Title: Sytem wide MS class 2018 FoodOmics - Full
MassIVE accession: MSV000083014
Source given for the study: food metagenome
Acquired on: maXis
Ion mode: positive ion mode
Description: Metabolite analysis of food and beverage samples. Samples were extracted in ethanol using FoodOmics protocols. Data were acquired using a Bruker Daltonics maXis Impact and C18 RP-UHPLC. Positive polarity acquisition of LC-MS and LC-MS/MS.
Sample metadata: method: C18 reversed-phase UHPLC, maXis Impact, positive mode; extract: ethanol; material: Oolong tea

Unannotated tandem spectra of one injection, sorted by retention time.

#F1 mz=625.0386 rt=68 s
540.0060 = 10; 622.0289 = 100; 623.0314 = 17

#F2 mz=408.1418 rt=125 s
138.0635 = 4; 144.0367 = 13; 149.0812 = 6; 153.0419 = 15; 166.0452 = 27; 175.0507 = 13; 194.0795 = 10; 195.0561 = 7; 195.0860 = 15; 196.0468 = 6; 201.0713 = 5; 204.0621 = 15; 210.0747 = 10; 214.0575 = 6; 217.0696 = 39; 223.0660 = 11; 232.0715 = 93; 235.0795 = 8; 241.0764 = 100; 255.0376 = 4; 269.0537 = 11; 273.0493 = 9; 287.0671 = 12; 320.1071 = 36

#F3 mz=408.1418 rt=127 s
138.0660 = 6; 144.0364 = 13; 149.0821 = 6; 153.0421 = 11; 166.0449 = 18; 175.0495 = 15; 194.0793 = 12; 195.0581 = 7; 195.0870 = 14; 196.0480 = 6; 204.0614 = 21; 210.0770 = 8; 214.0603 = 4; 217.0688 = 47; 223.0656 = 13; 232.0720 = 100; 235.0783 = 10; 241.0765 = 100; 255.0367 = 4; 269.0546 = 12; 273.0506 = 7; 287.0653 = 11; 320.1064 = 31

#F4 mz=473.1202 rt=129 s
84.9600 = 36; 195.0882 = 15; 232.0738 = 5; 279.0405 = 26; 297.0505 = 72; 298.0482 = 9; 315.0612 = 100; 316.0684 = 11

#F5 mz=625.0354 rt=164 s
540.0055 = 11; 622.0289 = 100; 623.0320 = 18

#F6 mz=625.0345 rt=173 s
477.9901 = 4; 540.0064 = 11; 558.0150 = 4; 622.0288 = 100; 623.0315 = 17

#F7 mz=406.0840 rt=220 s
201.0099 = 13; 203.0215 = 5; 219.0165 = 17; 237.0311 = 13; 303.0502 = 100; 304.0540 = 16; 305.0482 = 7; 377.0131 = 14; 395.0314 = 13

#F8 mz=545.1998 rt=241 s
120.0842 = 17; 139.0370 = 6; 153.0203 = 8; 197.1290 = 6; 367.0791 = 5; 379.0829 = 6; 391.0779 = 6; 451.1005 = 5; 545.1992 = 100

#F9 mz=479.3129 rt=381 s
477.3135 = 5; 479.3129 = 100

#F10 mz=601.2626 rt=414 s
538.3640 = 6; 598.3771 = 22; 599.3070 = 4; 599.3812 = 8; 601.2620 = 100

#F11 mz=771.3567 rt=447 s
184.0753 = 4; 233.0743 = 2; 515.1166 = 9; 516.1190 = 2; 583.2556 = 12; 584.2555 = 5; 769.3488 = 2; 771.3573 = 100

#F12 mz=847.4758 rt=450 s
161.0984 = 2; 184.0692 = 3; 273.1870 = 3; 291.1939 = 2; 313.2730 = 12; 314.2760 = 3; 365.2288 = 4; 366.2321 = 2; 591.2308 = 4; 603.4584 = 3; 604.4702 = 3; 660.3626 = 2; 685.4141 = 2; 844.4756 = 2; 845.4998 = 15; 847.4673 = 100

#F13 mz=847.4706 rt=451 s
157.1027 = 3; 184.0726 = 5; 273.1842 = 8; 291.1947 = 5; 292.1919 = 2; 313.2737 = 15; 314.2783 = 3; 365.2301 = 8; 366.2354 = 3; 591.2209 = 6; 592.2370 = 3; 603.4686 = 5; 604.4587 = 3; 685.4243 = 3; 844.4947 = 5; 845.4971 = 26; 847.4689 = 100

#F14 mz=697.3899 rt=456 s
184.0683 = 4; 595.3545 = 3; 596.3665 = 3; 637.3691 = 9; 638.3718 = 4; 695.4141 = 9; 697.3931 = 100

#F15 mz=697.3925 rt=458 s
595.3666 = 4; 635.4015 = 4; 637.3747 = 9; 638.3716 = 5; 694.3975 = 3; 695.4177 = 9; 697.3929 = 100

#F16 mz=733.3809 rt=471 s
184.0712 = 6; 195.0982 = 5; 269.1348 = 9; 483.3430 = 4; 507.3658 = 100; 508.3708 = 41; 509.3714 = 8; 579.2799 = 7; 733.3797 = 19

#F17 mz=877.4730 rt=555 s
583.2678 = 8; 621.2264 = 4; 877.4734 = 100

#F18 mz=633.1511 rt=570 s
184.8895 = 2; 633.1500 = 100

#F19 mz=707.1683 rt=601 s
707.1674 = 100; 707.4949 = 3

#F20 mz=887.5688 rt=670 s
226.9532 = 5; 531.2349 = 10; 549.2532 = 7; 559.2388 = 7; 591.2576 = 100; 592.2635 = 37; 593.2651 = 5; 608.2629 = 13; 609.2718 = 53; 610.2722 = 27; 869.5573 = 15; 870.5630 = 10; 887.5688 = 20

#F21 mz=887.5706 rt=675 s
531.2408 = 9; 532.2399 = 4; 548.2459 = 5; 549.2504 = 10; 559.2351 = 9; 591.2599 = 100; 592.2628 = 43; 593.2665 = 8; 608.2615 = 20; 609.2706 = 59; 610.2740 = 17; 869.5604 = 12; 870.5609 = 10; 887.5707 = 26

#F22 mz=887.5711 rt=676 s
531.2398 = 11; 532.2404 = 4; 548.2426 = 4; 549.2515 = 9; 559.2367 = 10; 591.2606 = 100; 592.2639 = 48; 593.2685 = 11; 608.2643 = 18; 609.2726 = 54; 610.2730 = 21; 611.2797 = 5; 869.5601 = 11; 870.5576 = 9; 887.5725 = 31

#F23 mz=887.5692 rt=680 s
531.2396 = 12; 549.2490 = 10; 550.2507 = 4; 559.2376 = 9; 591.2607 = 100; 592.2643 = 45; 593.2668 = 9; 608.2643 = 16; 609.2701 = 55; 610.2735 = 23; 611.2833 = 4; 869.5585 = 10; 870.5602 = 10; 887.5704 = 31

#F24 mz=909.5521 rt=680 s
537.2273 = 22; 538.2297 = 6; 555.2371 = 16; 556.2355 = 6; 581.2151 = 13; 587.2634 = 13; 588.2680 = 5; 613.2457 = 18; 614.2515 = 6; 631.2545 = 100; 632.2545 = 39; 633.2582 = 12; 909.5515 = 76

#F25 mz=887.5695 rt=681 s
531.2404 = 11; 548.2447 = 4; 549.2509 = 10; 550.2563 = 4; 559.2341 = 9; 591.2605 = 100; 592.2633 = 45; 593.2679 = 8; 608.2630 = 16; 609.2711 = 49; 610.2742 = 20; 869.5623 = 10; 870.5635 = 9; 887.5681 = 29

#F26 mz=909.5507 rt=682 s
537.2271 = 21; 538.2286 = 14; 555.2404 = 26; 556.2515 = 7; 581.2134 = 16; 587.2649 = 12; 588.2673 = 6; 613.2397 = 19; 614.2459 = 9; 631.2532 = 100; 632.2579 = 48; 633.2599 = 8; 680.7549 = 4; 909.5500 = 91

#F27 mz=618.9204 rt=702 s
173.9891 = 24; 216.9219 = 27; 331.9507 = 27; 368.9529 = 27; 393.9670 = 31; 475.9987 = 52; 477.9853 = 45; 540.0038 = 100; 558.0163 = 40; 615.5700 = 31

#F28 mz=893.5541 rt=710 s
539.2418 = 100; 540.2453 = 42; 541.2440 = 6; 550.2562 = 6; 583.2404 = 5; 610.2720 = 14; 611.2802 = 9; 615.2560 = 30; 616.2661 = 13; 889.5826 = 9; 890.5790 = 8; 893.5576 = 31

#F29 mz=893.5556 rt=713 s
539.2421 = 100; 540.2430 = 31; 541.2489 = 6; 615.2565 = 22; 616.2605 = 8; 893.5533 = 33

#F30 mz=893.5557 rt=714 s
539.2421 = 100; 540.2459 = 36; 541.2468 = 8; 583.2310 = 5; 615.2590 = 24; 616.2596 = 10; 893.5516 = 39

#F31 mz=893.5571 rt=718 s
539.2424 = 100; 540.2462 = 38; 541.2468 = 7; 583.2305 = 5; 615.2577 = 27; 616.2615 = 12; 893.5562 = 34

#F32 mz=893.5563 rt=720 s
539.2423 = 100; 540.2454 = 40; 541.2466 = 7; 583.2304 = 5; 615.2589 = 26; 616.2611 = 11; 893.5565 = 35

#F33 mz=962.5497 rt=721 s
226.9496 = 6; 539.2419 = 100; 540.2460 = 31; 541.2515 = 9; 561.2250 = 13; 562.2285 = 5; 583.2303 = 10; 605.2094 = 5; 615.2573 = 28; 616.2640 = 13; 893.5552 = 70; 894.5589 = 32; 895.5705 = 11; 915.5400 = 14; 916.5422 = 9; 917.5441 = 6

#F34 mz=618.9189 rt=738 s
152.9671 = 17; 354.9404 = 17; 368.9442 = 19; 393.9713 = 19; 475.9915 = 36; 477.9904 = 38; 540.0054 = 100; 558.0161 = 41; 615.5789 = 69; 616.5886 = 39

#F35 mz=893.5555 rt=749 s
539.2426 = 100; 540.2450 = 46; 541.2527 = 9; 583.2256 = 5; 614.2444 = 5; 615.2596 = 49; 616.2570 = 21; 617.2685 = 6; 893.5560 = 50

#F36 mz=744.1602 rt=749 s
195.9689 = 11; 333.2012 = 24; 728.8214 = 10; 741.5800 = 57; 742.4967 = 12; 742.5868 = 35; 744.1628 = 100

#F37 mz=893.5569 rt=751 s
539.2424 = 100; 540.2444 = 41; 541.2510 = 9; 583.2310 = 7; 614.2554 = 4; 615.2582 = 35; 616.2593 = 23; 617.2562 = 4; 893.5549 = 72

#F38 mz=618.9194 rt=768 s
368.9620 = 34; 415.9700 = 29; 475.9901 = 27; 540.0026 = 100; 558.0165 = 44; 615.5878 = 47

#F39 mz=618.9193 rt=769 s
195.9713 = 24; 263.9573 = 25; 331.9537 = 21; 368.9504 = 26; 476.0009 = 38; 477.9847 = 33; 540.0003 = 100; 558.0131 = 29; 615.5720 = 20; 616.5808 = 48
